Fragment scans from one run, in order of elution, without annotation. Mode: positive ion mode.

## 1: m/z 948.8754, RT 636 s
88.1141 12 | 89.1179 3 | 102.1298 1 | 116.1441 14
311.2430 1 | 339.2889 1 | 575.4966 1 | 577.5180 1
601.5076 2 | 602.5173 1 | 603.5345 14 | 627.5297 1
647.4991 1 | 649.5118 3 | 649.5365 1 | 651.5332 2
931.7724 3 | 948.8792 100

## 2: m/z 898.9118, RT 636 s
147.1182 3 | 203.1782 11 | 239.2408 4 | 261.2256 8
269.2244 6 | 285.2243 4 | 313.2548 7 | 313.2753 16
339.2904 7 | 525.4730 6 | 551.5026 55 | 575.5050 22
577.5184 100 | 579.5240 6 | 597.4975 16 | 599.5032 76
601.5206 69 | 603.5348 15 | 625.5164 61 | 863.7394 4
881.7609 43

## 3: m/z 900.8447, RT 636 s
339.2890 3 | 575.5029 3 | 577.5188 4 | 599.5017 10
601.5153 100 | 603.5308 71 | 627.5318 6 | 865.7595 4
883.7718 27

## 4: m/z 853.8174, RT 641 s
551.4977 11 | 552.5037 31 | 553.5084 44 | 554.5102 31
577.5173 12 | 578.5198 47 | 579.5233 100 | 580.5253 83

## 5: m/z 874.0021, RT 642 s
573.5052 9 | 574.4883 23 | 575.4928 24 | 575.5141 8
576.5016 100 | 577.5093 11 | 578.5162 13 | 591.5229 28
599.4939 20 | 600.5007 54 | 601.5137 30 | 602.5255 31
855.7278 7 | 856.7467 29

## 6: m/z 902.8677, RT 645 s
265.2523 4 | 575.5010 4 | 601.5167 18 | 603.5302 100
605.5456 18 | 629.5483 5 | 885.7865 11

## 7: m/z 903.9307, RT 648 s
265.2520 3 | 575.4999 3 | 576.5042 6 | 578.5197 5
601.5158 25 | 602.5192 44 | 603.5300 72 | 604.5330 100
605.5477 23 | 606.5492 41 | 629.5475 5 | 630.5509 11
886.7891 20

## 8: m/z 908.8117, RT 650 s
563.5404 4 | 578.5217 6 | 579.5220 11 | 580.5273 12
581.5263 7 | 603.5403 3 | 604.5396 14 | 605.5410 39
606.5455 76 | 607.5532 100 | 608.5604 91 | 609.5629 53
623.5001 14 | 625.5130 13 | 632.5656 4 | 633.5736 8
634.5770 14 | 635.5814 10 | 651.5352 13 | 891.8094 3

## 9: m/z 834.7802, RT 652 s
240.2656 4 | 535.5089 12 | 537.5197 22 | 549.4883 9
551.4927 7 | 561.5203 25 | 563.5330 23 | 575.4906 3
577.5153 100 | 589.5525 16 | 817.7547 3 | 834.7837 61

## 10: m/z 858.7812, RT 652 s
573.4839 11 | 575.4955 27 | 601.5156 100 | 603.5391 5
858.7838 63

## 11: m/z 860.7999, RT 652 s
561.5280 22 | 563.5350 48 | 565.5521 13 | 575.5010 30
577.5197 12 | 587.5396 33 | 587.5693 4 | 589.5487 21
601.5164 16 | 602.5259 8 | 603.5291 84 | 604.5185 7
843.7679 19 | 843.7937 5 | 860.7993 100

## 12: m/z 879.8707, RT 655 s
577.5166 58 | 578.5198 93 | 579.5319 49 | 580.5347 82
605.5479 54 | 606.5510 100 | 862.7896 3

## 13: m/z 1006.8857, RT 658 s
116.1444 14 | 117.1486 3 | 215.1442 1 | 313.2514 1
603.5343 1 | 623.5128 2 | 631.5695 3 | 633.5724 2
649.5095 5 | 657.5928 1 | 659.6042 4 | 661.6117 13
685.6034 2 | 707.5709 1 | 707.6081 1 | 709.6129 1
732.7228 1 | 733.5923 2 | 733.6245 1 | 905.8146 2
924.8160 1 | 989.8441 5 | 989.9598 3 | 1006.8741 100

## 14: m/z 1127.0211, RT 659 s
261.2231 4 | 545.4540 5 | 547.4734 7 | 549.4837 13
551.5027 4 | 571.4689 12 | 573.4861 30 | 575.5011 28
577.5169 19 | 597.4853 9 | 599.5044 20 | 601.5168 15
603.5342 9 | 809.6946 4 | 827.7083 37 | 829.7280 16
835.7112 4 | 853.7225 100 | 855.7374 46 | 881.7484 10

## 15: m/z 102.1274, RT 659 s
58.0687 21 | 60.0484 26 | 60.0854 9 | 72.0830 3
74.0993 14 | 102.1300 100

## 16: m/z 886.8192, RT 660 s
601.5179 100 | 603.5299 18 | 629.5502 11 | 886.8111 69

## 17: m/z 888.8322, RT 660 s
589.5551 100 | 591.5676 74 | 601.5179 22 | 602.5167 6
603.5290 16 | 615.5679 8 | 617.5862 6 | 871.8088 24
888.8290 91

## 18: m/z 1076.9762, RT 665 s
263.2373 1 | 313.2748 1 | 521.4525 6 | 523.4706 26
547.4709 21 | 549.4882 8 | 551.5002 25 | 575.4995 10
577.5178 20 | 579.5275 2 | 685.6097 2 | 687.6318 1
777.7087 1 | 785.7068 1 | 803.7044 5 | 820.7407 2
831.7394 1 | 1059.9456 3 | 1076.9742 100

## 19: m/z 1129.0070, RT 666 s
547.4712 4 | 549.4875 7 | 551.5020 5 | 573.4863 25
575.5026 30 | 577.5172 23 | 599.5021 23 | 601.5170 19
603.5329 7 | 829.7252 16 | 837.7277 6 | 855.7399 89
857.7562 8 | 883.7679 3 | 1111.9720 4 | 1129.0037 100

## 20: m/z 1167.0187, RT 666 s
275.2419 1 | 547.4610 1 | 573.4805 1 | 575.5007 4
577.5237 8 | 585.4816 5 | 587.5032 6 | 589.5160 6
591.5305 2 | 599.5032 7 | 601.5177 11 | 603.5262 4
613.5208 3 | 615.5132 3 | 853.7355 3 | 855.7544 2
867.7440 22 | 869.7533 16 | 879.7216 4 | 881.7526 8
884.7727 2 | 886.7939 1 | 893.7579 10 | 895.7686 4
895.8047 2 | 1149.9667 2 | 1149.9958 3 | 1167.0192 100

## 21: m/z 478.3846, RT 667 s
88.1147 100 | 478.3892 71

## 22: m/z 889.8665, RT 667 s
268.2997 3 | 575.5007 7 | 576.5051 14 | 589.5211 3
590.5200 8 | 592.5384 3 | 603.5331 49 | 604.5367 100
605.5530 3 | 606.5472 6 | 631.5620 9 | 632.5684 20
872.7746 3

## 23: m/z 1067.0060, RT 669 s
264.2652 2 | 284.2885 1 | 504.5145 3 | 522.5189 4
540.5185 2 | 546.5309 2 | 548.5397 1 | 603.5255 1
698.5817 1 | 754.7037 1 | 767.6577 1 | 782.7259 6
782.7746 2 | 784.7452 24 | 786.7492 8 | 786.7781 10
788.7758 2 | 802.7404 1 | 804.7662 4 | 810.7651 12
812.7873 5 | 814.8099 1 | 828.7759 4 | 1049.8785 1
1049.9135 2 | 1066.9929 100

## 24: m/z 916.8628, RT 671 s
573.4874 3 | 575.5051 4 | 589.5547 9 | 591.5704 7
601.5187 9 | 603.5347 9 | 617.5837 66 | 619.6017 64
629.5482 5 | 631.5637 3 | 643.6005 21 | 645.6173 30
671.6359 7 | 673.6517 2 | 899.8426 22 | 916.8589 100

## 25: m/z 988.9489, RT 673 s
576.5058 3 | 577.5134 4 | 601.5181 6 | 602.5215 19
603.5290 31 | 604.5377 44 | 605.5408 36 | 630.5501 4
631.5589 5 | 632.5641 4 | 633.5685 4 | 659.5923 3
660.5994 5 | 661.6035 7 | 686.6132 6 | 687.6244 26
688.6307 82 | 689.6340 100 | 690.6448 19 | 691.6501 25
714.6434 4 | 715.6484 6 | 971.8881 17

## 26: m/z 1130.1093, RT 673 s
88.1139 4 | 551.5001 3 | 552.5087 1 | 572.4697 2
573.4807 4 | 574.4933 4 | 575.5070 6 | 576.5052 5
577.5251 8 | 578.5197 7 | 599.4975 3 | 600.5049 4
601.5098 1 | 602.5116 4 | 603.5301 2 | 604.5399 1
606.5414 1 | 829.7249 2 | 830.7346 5 | 838.7273 2
855.7069 1 | 855.7410 8 | 856.7400 31 | 858.7609 2
884.7632 2 | 1112.8167 2 | 1112.9805 1 | 1130.1072 100

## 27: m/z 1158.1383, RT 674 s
263.2378 3 | 339.2907 3 | 573.4864 3 | 575.5022 34
576.5063 35 | 577.5175 60 | 578.5210 59 | 601.5168 92
602.5211 98 | 603.5338 33 | 604.5367 42 | 605.5490 5
606.5524 6 | 840.7512 9 | 856.7369 5 | 857.7556 34
858.7593 100 | 860.7740 5 | 866.7609 5 | 875.7850 5
883.7695 24 | 884.7743 73 | 886.7896 7 | 1141.0110 13

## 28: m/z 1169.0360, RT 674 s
313.2785 1 | 551.5042 1 | 573.4756 1 | 575.5018 3
577.5190 4 | 587.5051 4 | 589.5128 5 | 591.5336 3
599.5027 5 | 601.5154 10 | 602.5169 2 | 603.5313 7
613.5244 6 | 615.5278 6 | 617.5466 2 | 851.7408 3
857.7423 1 | 858.7569 1 | 869.7574 23 | 871.7740 4
881.7511 7 | 883.7620 5 | 886.7805 1 | 895.7694 16
897.7828 1 | 912.7951 1 | 1152.0131 3 | 1169.0298 100

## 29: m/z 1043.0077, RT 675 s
74.0997 5 | 504.5082 7 | 522.5227 14 | 540.5344 6
713.6400 4 | 715.6511 3 | 758.7427 7 | 760.7469 76
778.7642 9 | 786.7643 100 | 788.7694 4 | 788.7955 3
804.7721 11 | 804.8029 3 | 814.8044 4

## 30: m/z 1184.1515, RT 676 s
599.5020 6 | 600.5035 7 | 601.5166 51 | 602.5204 53
603.5321 35 | 604.5357 37 | 605.5485 8 | 606.5511 8
866.7608 8 | 882.7576 7 | 883.7706 35 | 884.7735 100
885.7820 4 | 886.7907 12 | 901.7976 3 | 910.7867 8
1167.0322 7

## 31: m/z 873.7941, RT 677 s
573.4846 19 | 574.4901 37 | 575.5011 48 | 576.5052 100
577.5154 6 | 578.5195 13 | 599.5023 25 | 600.5048 58
601.5162 13 | 602.5200 28 | 838.7338 5 | 856.7442 41

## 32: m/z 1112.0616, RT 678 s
782.7338 5 | 810.7671 8 | 812.7773 38 | 814.7975 24
838.7938 14 | 840.8125 13 | 866.8287 6 | 1095.0376 100

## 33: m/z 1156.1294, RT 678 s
88.1117 4 | 574.4791 2 | 575.4988 6 | 576.5068 6
577.5181 7 | 578.5201 9 | 599.5007 4 | 600.5081 6
601.5150 7 | 602.5182 10 | 603.5355 6 | 604.5402 6
605.5493 2 | 606.5488 2 | 786.7707 2 | 854.7225 2
855.7427 5 | 856.7456 14 | 857.7676 2 | 858.7635 4
881.7534 4 | 882.7610 14 | 883.7711 3 | 1138.0903 2
1138.8373 2 | 1138.9965 3 | 1139.0443 2 | 1156.1202 100

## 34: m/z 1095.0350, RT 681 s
236.2387 2 | 262.2550 2 | 532.5560 1 | 558.5535 2
560.5801 1 | 584.5854 4 | 754.6879 3 | 754.7172 4
754.7432 1 | 760.7360 2 | 782.7227 12 | 782.7731 2
786.7641 2 | 788.7827 2 | 810.7285 1 | 810.7675 8
812.7901 28 | 814.8016 19 | 816.8282 3 | 830.7880 2
838.7903 19 | 840.8140 8 | 858.8380 4 | 866.8372 5
868.8464 2 | 1077.9259 2 | 1077.9814 4 | 1095.0273 100

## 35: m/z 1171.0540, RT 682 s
575.5005 2 | 577.5167 12 | 579.5331 1 | 587.5010 2
589.5187 8 | 591.5322 9 | 593.5446 1 | 601.5176 14
603.5309 9 | 605.5475 3 | 615.5361 20 | 617.5503 3
619.5699 1 | 629.5540 1 | 853.7675 2 | 857.7711 1
869.7592 3 | 871.7725 23 | 873.7893 1 | 879.7816 1
883.7732 5 | 885.7968 1 | 888.7962 2 | 897.7881 19
1154.0265 2 | 1171.0536 100

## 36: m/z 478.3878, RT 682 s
88.1138 100 | 222.7988 4 | 227.1885 6 | 249.8314 3
250.0836 3 | 478.3943 52

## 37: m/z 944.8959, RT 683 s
88.1143 6 | 575.4996 12 | 577.5146 4 | 601.5148 10
603.5308 5 | 645.6143 84 | 647.6309 74 | 671.6307 57
673.6459 34 | 927.8665 25 | 944.8871 100

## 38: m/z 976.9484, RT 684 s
88.1145 4 | 575.5073 10 | 576.5029 22 | 577.5136 33
590.5220 6 | 591.5253 5 | 603.5316 11 | 604.5355 27
605.5444 58 | 607.5628 6 | 647.6002 5 | 673.6161 4
674.6116 7 | 675.6196 57 | 676.6299 55 | 677.6359 100
678.6452 19 | 679.6476 21 | 689.6324 4 | 701.6355 3
702.6460 17 | 703.6522 43 | 704.6587 6 | 705.6689 8

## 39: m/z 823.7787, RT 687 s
523.4724 26 | 524.4742 46 | 549.4854 50 | 550.4894 100
551.5037 11 | 552.5052 23 | 577.5174 17 | 578.5192 43

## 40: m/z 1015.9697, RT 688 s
601.5175 25 | 602.5202 36 | 603.5335 19 | 604.5362 29
629.5487 12 | 630.5525 20 | 631.5649 5 | 632.5694 7
660.5964 3 | 687.6248 9 | 688.6287 18 | 689.6422 5
690.6439 10 | 714.6401 8 | 715.6579 46 | 716.6611 100
717.6729 23 | 718.6773 56 | 998.9167 19

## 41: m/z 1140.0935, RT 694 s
264.2682 4 | 586.5908 5 | 782.7343 11 | 810.7653 4
838.7983 7 | 840.8115 57 | 842.8291 44 | 866.8284 44
868.8453 31 | 894.8619 8 | 1123.0691 100

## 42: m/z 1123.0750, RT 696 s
262.2581 2 | 264.2683 6 | 500.4813 3 | 577.5251 4
578.5229 4 | 586.5801 5 | 586.6069 4 | 612.6133 2
614.6185 5 | 675.6320 3 | 677.6373 6 | 677.6606 6
703.6712 4 | 754.6896 11 | 754.7192 5 | 768.7312 3
782.7328 23 | 810.7738 5 | 838.8033 9 | 838.8492 3
840.8069 38 | 842.8334 47 | 844.8567 5 | 858.8417 2
866.8318 48 | 868.8509 32 | 894.8611 7 | 1123.0645 100

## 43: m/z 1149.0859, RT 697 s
262.2526 6 | 264.2657 5 | 586.5887 6 | 612.6041 9
614.6251 3 | 780.7223 11 | 782.7304 4 | 808.7481 13
864.8200 8 | 866.8281 65 | 868.8434 86 | 870.8566 9
892.8414 34 | 894.8581 23 | 1149.0787 100

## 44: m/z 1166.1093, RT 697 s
262.2517 4 | 264.2667 5 | 586.5873 5 | 612.6022 8
614.6220 3 | 780.7186 12 | 782.7304 3 | 808.7512 17
864.8151 10 | 866.8259 72 | 868.8418 95 | 870.8534 8
892.8375 39 | 894.8582 24 | 1149.0803 100

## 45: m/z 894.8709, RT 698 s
88.1132 1 | 262.2532 6 | 264.2700 5 | 523.4634 1
537.5215 2 | 549.4880 2 | 551.5002 2 | 565.5515 2
575.4999 2 | 577.5164 1 | 593.5878 3 | 597.4867 5
599.5001 3 | 601.5119 1 | 607.5598 1 | 612.6073 7
613.6080 1 | 614.6229 5 | 621.6168 32 | 623.5072 1
649.6457 10 | 877.7252 3 | 877.8571 3 | 894.8578 100

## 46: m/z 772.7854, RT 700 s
57.0724 4 | 97.1017 3 | 123.1196 2 | 279.2295 12
298.2721 6 | 447.4058 2 | 473.4973 12 | 475.5241 37
492.5216 4 | 492.5796 2 | 517.4851 15 | 755.7627 67
772.7822 100

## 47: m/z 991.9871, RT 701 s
577.5195 32 | 578.5222 41 | 605.5503 50 | 606.5536 72
633.5811 8 | 634.5852 14 | 661.6132 7 | 662.6166 13
664.6304 5 | 689.6437 40 | 690.6476 85 | 691.6600 50
692.6619 100 | 717.6745 22 | 718.6791 60 | 974.9156 4

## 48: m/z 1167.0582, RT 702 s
577.5200 8 | 589.5604 6 | 597.4924 5 | 599.4974 38
601.5159 40 | 603.5359 25 | 627.5280 18 | 781.7163 7
808.7548 7 | 809.7550 8 | 845.8815 5 | 865.7719 14
867.7814 100 | 867.8558 6 | 868.8559 6 | 869.7718 6
869.7896 5 | 869.8228 19 | 871.8534 5 | 881.7524 12
882.8644 8 | 884.8661 6 | 886.8760 9 | 893.7829 7
893.8673 6 | 895.8481 6 | 909.8015 6 | 1150.0929 49

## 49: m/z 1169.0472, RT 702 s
575.5005 2 | 577.5200 2 | 589.5616 2 | 601.5168 5
603.5321 44 | 605.5493 3 | 867.7637 2 | 868.8412 9
869.7635 31 | 869.8443 18 | 870.8651 2 | 871.7725 9
871.8539 3 | 895.7789 6 | 895.8641 9 | 897.8826 3
1151.0930 5 | 1152.1071 61 | 1169.0576 100

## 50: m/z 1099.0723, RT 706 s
264.2687 4 | 548.5291 5 | 560.5724 3 | 578.5922 3
586.5837 6 | 588.6208 5 | 596.6047 5 | 606.6102 4
730.7014 7 | 758.7205 4 | 758.7571 4 | 786.7756 8
814.7841 14 | 814.8196 9 | 816.8153 37 | 842.8258 100
844.8414 19 | 860.8068 5 | 860.8440 11 | 862.8483 4
870.8640 20 | 898.9406 5

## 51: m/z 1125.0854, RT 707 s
264.2681 3 | 586.5938 4 | 588.6061 2 | 606.6232 2
612.6104 2 | 614.6265 2 | 756.7201 3 | 784.7522 7
802.7693 2 | 840.8158 11 | 842.8322 44 | 844.8419 11
860.8448 4 | 868.8475 52 | 870.8640 13 | 886.8586 3
896.8768 5 | 1125.0862 100

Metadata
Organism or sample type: Homo sapiens
Time: 7 days
Dose: 1 uM
Method: positive ion mode
Material: white adipose tissue
Data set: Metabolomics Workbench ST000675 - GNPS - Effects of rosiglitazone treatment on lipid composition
